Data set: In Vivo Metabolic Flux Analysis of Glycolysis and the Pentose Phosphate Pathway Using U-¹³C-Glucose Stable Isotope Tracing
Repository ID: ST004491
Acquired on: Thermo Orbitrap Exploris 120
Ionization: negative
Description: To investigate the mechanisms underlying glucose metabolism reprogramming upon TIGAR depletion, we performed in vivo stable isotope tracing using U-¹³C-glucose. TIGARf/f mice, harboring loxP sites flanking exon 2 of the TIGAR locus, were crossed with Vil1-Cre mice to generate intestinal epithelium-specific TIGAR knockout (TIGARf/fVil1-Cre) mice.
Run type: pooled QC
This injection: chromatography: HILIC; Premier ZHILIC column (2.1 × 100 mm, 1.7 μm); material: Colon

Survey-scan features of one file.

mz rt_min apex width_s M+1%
359.1500 2.28 3.8e5 3 21
323.2187 2.28 3.2e5 3 -
272.0990 2.29 1.0e6 5 17
203.0868 2.29 9.9e5 6 -
377.1226 2.29 9.3e5 4 -
448.1962 2.29 8.5e5 3 -
247.0257 2.29 5.8e5 6 -
112.0516 2.29 4.7e5 6 -
201.0709 2.29 4.2e5 5 -
248.0233 2.29 3.0e5 5 -
396.2179 2.29 2.8e5 22 -
304.1038 2.30 3.5e5 3 15
228.0642 2.30 2.3e5 5 -
174.0560 2.30 2.0e5 4 -
147.0299 2.31 2.0e5 9 -
231.1350 2.31 1.1e6 3 11
354.0760 2.31 5.7e5 3 15
297.1932 2.31 3.0e5 2 -
187.1088 2.31 2.8e5 3 -
160.0073 2.31 2.6e5 4 -
137.0356 2.31 2.5e5 7 -
206.1033 2.31 2.5e5 3 -
102.0196 2.31 2.0e5 11 -
113.0244 2.31 1.7e5 4 -
199.0378 2.32 6.2e5 4 -
101.0244 2.32 5.4e5 5 12
293.1768 2.32 5.3e5 6 20
193.0288 2.32 4.7e5 3 -
144.0302 2.32 2.9e5 3 -
80.9651 2.32 2.3e5 3 -
122.9757 2.33 3.5e5 3 -
187.0612 2.33 2.3e5 3 -
376.0481 2.33 2.3e5 2 -
100.0040 2.33 2.3e5 4 -
201.0343 2.33 2.2e5 4 -
334.1191 2.34 7.3e5 5 -
111.0564 2.34 5.1e5 3 -
73.0295 2.34 5.0e5 8 -
224.0233 2.34 4.6e5 5 -
161.0091 2.34 2.2e5 3 -
363.0504 2.34 2.0e5 3 -
405.2679 2.34 2.0e5 6 30
290.9449 2.34 1.8e5 6 -
261.0550 2.34 1.7e5 3 -
71.0138 2.34 1.8e6 3 5
85.0295 2.34 6.5e5 5 -
143.0462 2.34 5.5e5 3 -
267.0349 2.34 5.0e5 4 -
70.0298 2.34 2.4e5 6 -
109.0295 2.34 2.1e5 3 -
83.0502 2.34 1.9e5 3 -
83.0138 2.34 1.8e5 7 -
127.0401 2.35 9.1e5 3 9
181.0506 2.35 9.0e5 3 11
251.1037 2.35 4.1e5 4 11
85.0043 2.35 3.5e5 21 -
262.9864 2.35 3.3e5 4 -
245.9836 2.35 2.6e5 4 -
244.9535 2.35 2.3e5 3 -
304.9746 2.35 1.9e5 3 -
258.9582 2.35 1.8e5 4 -
173.0091 2.36 1.4e6 6 9
142.9986 2.36 1.1e6 7 7
93.0206 2.36 7.5e5 2 -
117.9287 2.36 6.9e5 4 10
208.9858 2.36 2.6e5 6 -
145.0268 2.36 2.6e5 2 -
160.0377 2.36 2.6e5 2 -
288.9829 2.36 2.5e5 2 -
161.0218 2.36 2.3e5 2 -
80.0016 2.36 2.3e5 2 -
84.9906 2.36 2.2e5 2 -
118.9269 2.36 2.0e5 6 -
119.0237 2.36 1.8e5 3 -
146.0346 2.36 1.7e5 2 -
194.9058 2.37 1.2e6 5 -
99.0087 2.37 7.5e5 6 -
114.9341 2.37 3.4e5 7 -
112.9881 2.37 2.7e5 8 -
385.0807 2.37 2.4e5 3 -
126.9050 2.37 1.8e5 19 -
194.0492 2.38 1.1e6 3 8
359.0750 2.38 4.8e5 3 19
154.9474 2.38 4.7e5 5 -
122.9758 2.38 4.0e5 13 -
386.0945 2.38 3.9e5 3 -
119.0170 2.38 3.4e5 3 -
111.0088 2.38 3.2e5 7 -
94.9806 2.38 3.0e5 4 -
175.0876 2.38 2.9e5 5 14
172.9579 2.38 2.6e5 8 -
323.0984 2.38 2.1e5 3 -
195.9057 2.38 2.1e5 5 -
211.9291 2.38 2.0e5 8 -
245.0667 2.38 2.0e5 3 -
76.9700 2.38 1.9e5 3 -
196.9943 2.38 1.8e5 5 -
226.9964 2.38 1.1e6 14 8
112.0404 2.38 8.1e5 3 -
71.0139 2.38 7.7e5 3 -
109.0407 2.38 7.0e5 2 -
278.0549 2.38 3.8e5 3 -
226.0124 2.38 2.6e5 6 -
132.0125 2.39 1.7e6 5 4
190.0179 2.39 1.0e6 3 -
359.0160 2.39 3.2e5 4 15
224.9067 2.40 6.9e5 6 -
248.9511 2.40 3.8e5 4 -
372.1147 2.40 3.4e5 4 17
262.8804 2.40 2.9e5 6 -
442.1389 2.40 2.7e5 5 21
345.0957 2.41 1.7e6 6 16
120.0315 2.41 4.1e5 2 -
260.8833 2.41 4.1e5 5 -
357.9263 2.41 4.0e5 4 -
149.9191 2.41 3.0e5 5 -
125.8746 2.41 2.6e5 6 -
381.9707 2.41 2.6e5 3 -
226.9037 2.41 2.6e5 6 -
274.0241 2.41 2.2e5 5 17
148.9213 2.41 2.2e5 5 -
271.9404 2.41 1.8e5 7 -
214.0155 2.41 2.1e5 5 -
79.9574 2.42 5.2e5 4 -
205.0718 2.42 4.3e5 5 13
167.0172 2.42 2.8e5 3 -
160.9354 2.43 6.9e5 16 -
106.9808 2.43 5.1e5 3 -
170.8332 2.43 4.3e5 6 -
124.0074 2.43 3.0e5 7 -
93.0206 2.45 8.0e5 2 -
380.0445 2.45 3.2e5 5 14
145.0267 2.45 2.8e5 3 -
135.0424 2.45 2.2e5 3 -
339.1999 2.45 2.0e5 9 -
265.1479 2.46 9.1e5 15 -
180.0336 2.46 7.4e5 2 -
223.0758 2.46 6.4e5 3 -
94.9808 2.46 6.3e5 3 -
117.9287 2.46 5.7e5 6 -
99.0087 2.46 5.6e5 4 -
84.9906 2.46 2.5e5 3 -
345.9760 2.46 2.5e5 3 -
238.9127 2.46 2.2e5 14 -
111.0088 2.46 1.9e5 11 -
120.0316 2.47 1.7e6 3 4
97.0043 2.47 1.1e6 3 6
478.0684 2.47 4.7e5 3 20
356.0011 2.47 3.6e5 4 16
417.0464 2.47 2.9e5 3 -
160.0377 2.47 2.7e5 2 -
392.1196 2.47 2.7e5 4 23
161.0217 2.47 2.4e5 3 -
451.1169 2.47 2.2e5 4 26
320.0233 2.47 2.2e5 4 -
100.9336 2.47 2.1e5 4 -
353.0364 2.47 2.1e5 2 -
249.9310 2.47 2.0e5 4 -
383.1084 2.47 1.9e5 3 -
146.0346 2.47 1.9e5 2 -
159.0928 2.47 1.9e5 4 -
476.1434 2.47 1.6e6 3 22
114.0309 2.47 1.3e6 3 4
344.0509 2.47 1.1e6 3 -
71.0138 2.47 7.0e5 2 7
354.0760 2.47 6.5e5 4 16
345.0482 2.47 6.3e5 3 -
549.1390 2.47 5.6e5 2 26
346.0457 2.47 5.0e5 3 9
272.0990 2.47 4.9e5 6 20
140.0102 2.47 3.5e5 3 -
475.1458 2.47 2.8e5 2 -
273.9752 2.47 2.7e5 4 -
381.0257 2.47 2.5e5 3 -
204.0336 2.47 2.2e5 3 -
337.0626 2.47 2.2e5 3 -
418.0445 2.47 2.0e5 3 -
272.9774 2.47 1.9e5 4 -
343.1724 2.47 1.9e5 3 -
405.0699 2.47 1.8e5 4 -
427.0712 2.47 1.8e5 3 28
449.1940 2.47 1.8e5 3 -
378.1205 2.48 1.1e6 4 16
258.9582 2.48 8.3e5 5 9
288.0765 2.48 3.6e5 5 -
100.9880 2.48 2.8e5 4 -
377.1226 2.48 1.9e5 4 -
111.0200 2.49 8.2e5 4 7
127.9989 2.49 4.3e5 4 -
247.0258 2.49 3.2e5 6 -
71.0138 2.50 8.7e5 2 6
325.1074 2.50 5.7e5 3 14
217.0353 2.50 4.7e5 3 14
175.0248 2.50 3.2e5 3 -
306.0493 2.50 2.2e5 7 -
222.9815 2.50 2.0e5 5 -
155.0098 2.50 1.8e5 3 -
120.0316 2.50 1.6e6 2 -
307.0471 2.50 8.4e5 6 -
246.0281 2.50 3.6e5 6 -
84.9906 2.50 2.7e5 2 -
161.0217 2.50 2.6e5 2 -
283.0026 2.50 2.3e5 6 -
80.0016 2.50 2.1e5 5 -
121.0156 2.50 2.1e5 4 -
96.0203 2.50 2.0e5 2 -
265.0366 2.50 1.9e5 6 -
146.0345 2.50 1.9e5 1 -
119.0237 2.50 1.8e5 1 -
93.0206 2.51 7.6e5 2 -
145.0268 2.51 3.1e5 1 -
212.0904 2.51 2.8e5 7 -
160.0376 2.51 2.8e5 1 -
135.0424 2.51 1.8e5 1 -
158.9390 2.52 9.2e5 20 -
159.9391 2.53 2.9e5 19 -
165.8373 2.54 3.2e5 7 -
163.8403 2.54 3.0e5 7 -
141.0169 2.55 8.8e5 18 -
174.8288 2.55 1.8e5 7 -
256.0593 2.56 9.6e5 5 10
119.0349 2.56 2.1e5 4 -
271.9404 2.57 1.8e5 11 -
116.9725 2.57 1.8e5 6 -
85.0295 2.58 8.7e5 6 -
294.9933 2.58 3.8e5 5 -
134.8946 2.59 3.5e5 13 -
161.0218 2.59 2.6e5 3 -
377.9852 2.59 1.7e5 17 -
99.0087 2.60 5.3e5 7 -
172.8302 2.60 4.3e5 7 -
170.8332 2.60 7.4e5 7 -
168.8362 2.60 4.7e5 7 -
233.0779 2.60 3.9e5 3 12
143.0462 2.60 3.3e5 4 -
211.9291 2.60 2.8e5 11 -
160.0376 2.61 2.5e5 3 -
269.0546 2.61 2.4e5 4 -
145.0506 2.62 4.0e5 4 -
152.9995 2.62 1.9e5 6 -
80.9651 2.63 6.2e5 2 -
202.0261 2.63 3.4e5 30 -
79.9572 2.63 1.7e6 2 -
364.0868 2.63 3.3e5 4 -
238.9688 2.63 2.4e5 17 -
363.0931 2.63 2.1e5 4 -
93.0206 2.64 1.1e6 2 -
153.0016 2.64 6.4e5 2 -
399.0229 2.64 4.0e5 4 21
201.0710 2.64 4.0e5 7 -
160.0377 2.64 3.8e5 2 -
145.0269 2.64 3.5e5 2 -
161.0218 2.64 2.9e5 2 -
84.9907 2.64 2.8e5 2 -
398.0251 2.64 2.8e5 3 -
96.0203 2.64 2.5e5 2 -
146.0346 2.64 2.5e5 2 -
80.0016 2.64 2.4e5 5 -
135.0424 2.64 2.3e5 2 -
233.9928 2.64 2.3e5 3 -
150.0420 2.64 2.1e5 4 -
144.0317 2.64 2.0e5 4 -
236.9710 2.65 1.4e6 81 -
89.0244 2.65 1.2e6 6 -
80.9651 2.65 9.3e5 3 -
88.0404 2.65 7.5e5 5 -
268.9408 2.65 4.4e5 4 -
267.9432 2.65 2.9e5 4 -
249.9703 2.65 1.8e5 3 -
201.0880 2.66 4.2e5 3 14
149.9866 2.66 2.0e5 4 -
258.0749 2.66 1.5e6 6 11
148.0434 2.66 5.1e5 2 -
203.0231 2.66 4.7e5 19 -
85.0294 2.68 5.6e5 4 -
337.0213 2.68 4.4e5 5 -
371.1493 2.68 2.5e5 3 -
383.1670 2.68 2.2e5 2 -
220.0826 2.69 3.4e5 3 -
243.9760 2.69 3.0e5 5 -
244.9737 2.69 2.8e5 6 -
119.0349 2.69 2.6e5 7 -
302.0732 2.69 2.5e5 4 25
100.0404 2.69 1.8e5 5 -
426.0511 2.69 5.3e5 4 18
160.0616 2.69 3.7e5 4 -
263.9845 2.69 2.7e5 6 -
331.0944 2.69 2.2e5 4 -
242.0646 2.69 2.1e5 5 -
272.1252 2.70 4.3e5 3 -
389.9889 2.70 4.0e5 3 17
402.0066 2.70 3.7e5 3 20
264.9823 2.70 3.5e5 5 -
122.9758 2.70 2.7e5 8 -
324.0056 2.70 2.4e5 5 -
306.0330 2.70 2.4e5 5 -
319.0767 2.70 2.0e5 4 -
438.0688 2.70 1.9e5 3 -
294.9933 2.70 1.8e5 7 -
173.0091 2.71 6.9e5 7 9
325.0034 2.71 6.2e5 6 -
99.0087 2.71 5.5e5 3 -
290.0554 2.71 4.1e5 6 -
205.0717 2.71 3.7e5 4 -
85.0043 2.71 3.7e5 16 -
414.0346 2.71 3.5e5 3 -
230.0468 2.71 3.4e5 5 -
296.0080 2.71 3.1e5 6 -
252.0183 2.71 2.5e5 6 -
159.9391 2.71 2.4e5 6 -
258.0565 2.71 2.4e5 7 -
226.9964 2.72 7.7e5 6 8
256.0593 2.72 6.5e5 7 -
276.9146 2.72 6.3e5 4 -
345.0957 2.72 5.0e5 3 17
278.9116 2.72 3.9e5 4 -
101.0244 2.72 2.6e5 12 -
175.0248 2.73 1.3e6 4 8
160.9354 2.73 4.4e5 5 -
288.9324 2.73 2.3e5 4 -
300.9590 2.73 1.9e5 5 -
151.0612 2.74 1.3e6 4 9
265.1479 2.74 5.6e5 6 -
269.0666 2.74 4.1e5 3 22
228.9934 2.74 2.7e5 6 -
174.8287 2.74 2.0e5 5 -
170.8332 2.75 7.7e5 5 6
168.8362 2.75 5.2e5 4 -
117.9287 2.75 3.8e5 8 -
80.9167 2.75 3.3e5 2 -
194.9058 2.76 7.5e5 5 -
114.9341 2.76 2.2e5 6 -
78.9188 2.77 1.2e6 1 -
103.0400 2.77 9.5e5 1 -
134.8946 2.77 4.4e5 9 -
270.9459 2.77 4.0e5 3 -
212.7857 2.77 3.4e5 3 -
100.9334 2.77 2.3e5 2 -
216.7805 2.78 6.6e5 3 -
214.7831 2.78 6.4e5 3 -
249.0787 2.78 6.2e5 2 -
209.7874 2.78 4.1e5 3 -
258.7328 2.78 3.6e5 2 -
272.9437 2.78 3.5e5 3 -
218.7782 2.78 2.7e5 3 -
178.8441 2.78 2.7e5 2 -
207.7897 2.78 2.3e5 2 -
180.8421 2.78 2.2e5 3 -
248.0823 2.78 1.8e5 2 -
211.7846 2.78 1.7e5 3 -
71.0138 2.79 1.3e6 2 -
260.7304 2.79 4.3e5 2 -
291.0572 2.80 1.3e6 4 31
316.1209 2.80 5.2e5 3 -
174.9547 2.80 3.7e5 5 -
347.9873 2.80 3.2e5 4 -
232.9602 2.80 2.9e5 4 -
330.1171 2.80 2.7e5 3 -
274.0232 2.80 1.8e5 2 -
87.0088 2.80 1.8e6 3 -
318.0286 2.80 1.1e6 3 18
190.0521 2.80 4.9e5 3 -
145.0268 2.80 4.5e5 4 -
146.0822 2.80 4.5e5 3 -
135.0426 2.80 4.0e5 3 -
161.0218 2.80 3.5e5 4 -
118.0160 2.80 3.2e5 4 -
381.9250 2.80 3.1e5 5 -
117.0207 2.80 2.9e5 5 -
133.0268 2.80 2.9e5 4 -
144.0315 2.80 2.6e5 5 -
115.9207 2.80 2.2e5 4 -
471.9567 2.80 2.2e5 3 -
310.9977 2.80 2.0e5 3 -
275.0208 2.80 1.9e5 3 -
174.0020 2.80 1.8e5 5 -
346.9762 2.80 1.8e5 5 -
407.9960 2.80 1.7e5 4 -
71.0138 2.81 1.5e6 3 -
115.0207 2.81 1.0e6 4 -
201.0707 2.81 1.0e6 4 16
200.0612 2.81 8.3e5 3 24
293.0333 2.81 7.1e5 2 -
233.9579 2.81 6.5e5 5 -
243.9680 2.81 5.8e5 4 -
277.0241 2.81 5.6e5 6 -
181.9186 2.81 5.0e5 6 -
203.0740 2.81 4.0e5 3 -
472.9547 2.81 3.8e5 3 -
114.0245 2.81 3.4e5 4 -
438.0060 2.81 2.5e5 3 -
161.9733 2.81 2.3e5 4 -
363.9613 2.81 2.2e5 3 -
373.0604 2.81 2.0e5 4 -
99.9258 2.81 1.9e5 6 -
437.0085 2.81 1.8e5 3 -
307.0347 2.82 7.9e5 4 -
100.9336 2.82 6.5e5 4 -
130.0510 2.82 6.0e5 3 -
163.8403 2.82 4.5e5 6 -
